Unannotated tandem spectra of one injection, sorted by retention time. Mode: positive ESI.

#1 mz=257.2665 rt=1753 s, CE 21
mzs = [65.052, 93.878, 198.070, 203.086, 257.267]
intensities = [9, 9, 10, 44, 100]

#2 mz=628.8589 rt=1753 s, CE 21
mzs = [170.978, 203.085, 285.983, 492.883]
intensities = [19, 100, 20, 25]

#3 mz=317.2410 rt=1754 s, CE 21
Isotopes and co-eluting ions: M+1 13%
mzs = [73.005, 102.128, 115.948, 299.163]
intensities = [21, 100, 21, 28]

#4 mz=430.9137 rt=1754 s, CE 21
mzs = [66.011, 158.964, 203.086, 367.953]
intensities = [15, 63, 100, 18]

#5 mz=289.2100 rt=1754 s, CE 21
mzs = [53.077, 90.977, 126.015, 129.861, 158.964, 203.086, 220.934, 285.161]
intensities = [21, 84, 21, 20, 53, 100, 61, 21]

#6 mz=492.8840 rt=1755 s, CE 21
mzs = [66.955, 102.128, 132.846, 158.964, 297.865, 333.256, 356.911, 492.886]
intensities = [7, 100, 9, 20, 8, 7, 9, 13]

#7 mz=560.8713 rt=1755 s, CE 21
mzs = [61.011, 74.907, 104.862, 131.032, 203.085, 380.419, 424.896]
intensities = [19, 18, 18, 18, 100, 21, 23]

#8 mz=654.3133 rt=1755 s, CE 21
mzs = [71.976, 203.085, 321.392, 388.412, 397.140, 401.194, 518.188, 625.796, 647.257]
intensities = [18, 100, 16, 16, 16, 18, 18, 17, 15]

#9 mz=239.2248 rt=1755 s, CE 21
mzs = [79.869, 102.128, 149.071]
intensities = [37, 100, 40]

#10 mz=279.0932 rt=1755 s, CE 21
mzs = [57.070, 149.023, 167.034, 279.093]
intensities = [20, 100, 30, 69]

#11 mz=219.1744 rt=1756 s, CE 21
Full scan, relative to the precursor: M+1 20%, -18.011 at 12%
mzs = [108.867, 140.890, 219.174]
intensities = [6, 6, 100]

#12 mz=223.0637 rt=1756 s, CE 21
mzs = [91.096, 149.024, 223.064]
intensities = [22, 45, 100]

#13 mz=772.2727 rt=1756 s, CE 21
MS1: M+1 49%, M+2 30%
mzs = [89.000, 404.802, 593.027, 621.264, 661.456, 772.271]
intensities = [34, 36, 36, 39, 38, 100]

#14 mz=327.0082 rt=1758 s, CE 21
mzs = [174.903, 202.078, 226.991]
intensities = [19, 100, 19]

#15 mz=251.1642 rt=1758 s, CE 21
mzs = [102.954, 138.151, 202.078, 203.084, 251.164]
intensities = [16, 17, 91, 16, 100]

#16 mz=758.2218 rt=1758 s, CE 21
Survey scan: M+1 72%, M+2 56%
mzs = [91.058, 102.068, 109.951, 149.045, 167.056, 185.132, 202.078, 214.138, 221.085, 225.043, 233.744, 239.095, 281.051, 285.892, 295.103, 299.062, 341.019, 355.069, 359.029, 415.037, 429.087, 475.977, 503.105, 752.612, 758.221]
intensities = [2, 2, 2, 3, 6, 2, 11, 2, 8, 6, 2, 7, 12, 3, 2, 25, 8, 13, 17, 11, 10, 2, 12, 2, 100]

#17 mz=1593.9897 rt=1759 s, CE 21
mzs = [202.077, 203.085, 211.805, 305.400, 306.912, 388.776, 491.498, 508.033, 636.394, 686.613, 707.610, 709.946, 830.202, 976.295, 1001.720, 1139.294, 1175.229]
intensities = [100, 25, 16, 18, 18, 19, 20, 20, 19, 18, 23, 19, 18, 19, 18, 21, 18]

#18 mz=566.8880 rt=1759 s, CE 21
mzs = [130.885, 202.078, 204.012, 216.878, 265.817, 273.930, 276.316, 392.213, 446.711]
intensities = [18, 100, 19, 18, 19, 22, 24, 22, 22]

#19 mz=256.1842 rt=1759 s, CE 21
mzs = [103.093, 194.009, 204.116, 256.184]
intensities = [2, 10, 2, 100]

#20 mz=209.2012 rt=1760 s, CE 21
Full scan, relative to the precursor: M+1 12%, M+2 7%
mzs = [63.984, 149.023, 194.887, 203.085, 209.201]
intensities = [2, 2, 2, 13, 100]

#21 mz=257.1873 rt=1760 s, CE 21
mzs = [56.913, 58.085, 65.086, 119.013, 184.037, 203.085, 255.016, 257.188]
intensities = [11, 9, 8, 10, 8, 72, 10, 100]

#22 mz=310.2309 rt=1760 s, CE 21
mzs = [142.000, 185.012, 188.866, 195.889, 207.186, 310.231]
intensities = [19, 15, 21, 17, 65, 100]

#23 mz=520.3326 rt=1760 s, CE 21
mzs = [82.434, 93.693, 110.544, 215.750]
intensities = [91, 100, 97, 94]

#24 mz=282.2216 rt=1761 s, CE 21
mzs = [64.816, 71.127, 72.749, 73.355, 97.441, 103.342, 105.512, 109.765, 119.975, 153.394, 167.137, 282.222]
intensities = [19, 16, 18, 19, 17, 18, 17, 16, 16, 18, 17, 100]

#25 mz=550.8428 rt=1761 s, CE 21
mzs = [87.110, 114.956, 145.072, 367.948]
intensities = [95, 90, 100, 92]

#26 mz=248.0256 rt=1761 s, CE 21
mzs = [51.068, 163.153, 174.972, 248.026]
intensities = [16, 19, 22, 100]

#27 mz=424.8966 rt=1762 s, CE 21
mzs = [158.964, 288.923, 375.875, 424.896]
intensities = [100, 43, 21, 74]

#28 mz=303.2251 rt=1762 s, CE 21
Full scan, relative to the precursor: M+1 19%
mzs = [102.128, 164.189, 224.021, 259.226, 263.889, 298.760]
intensities = [100, 33, 36, 38, 34, 40]

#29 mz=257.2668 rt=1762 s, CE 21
mzs = [53.037, 60.083, 121.853, 203.086, 257.267]
intensities = [6, 7, 6, 32, 100]

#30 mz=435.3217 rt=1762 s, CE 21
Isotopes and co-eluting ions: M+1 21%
mzs = [50.640, 64.351, 73.355, 77.184, 91.704, 92.786, 95.414, 98.266, 100.776, 105.153, 108.690, 124.795, 170.340, 197.526, 338.976, 395.901, 433.198]
intensities = [95, 97, 90, 97, 95, 82, 93, 92, 100, 99, 92, 98, 84, 90, 99, 96, 92]

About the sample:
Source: Homo sapiens; human cytomegalovirus
Acquired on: Thermo Orbitrap Exploris 240
Dose: 100 ug/mL
Time: 72 hours post infection
Method: positive mode, reversed phase C18
Strain: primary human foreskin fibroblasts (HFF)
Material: cultured primary fibroblast cells
Treatment: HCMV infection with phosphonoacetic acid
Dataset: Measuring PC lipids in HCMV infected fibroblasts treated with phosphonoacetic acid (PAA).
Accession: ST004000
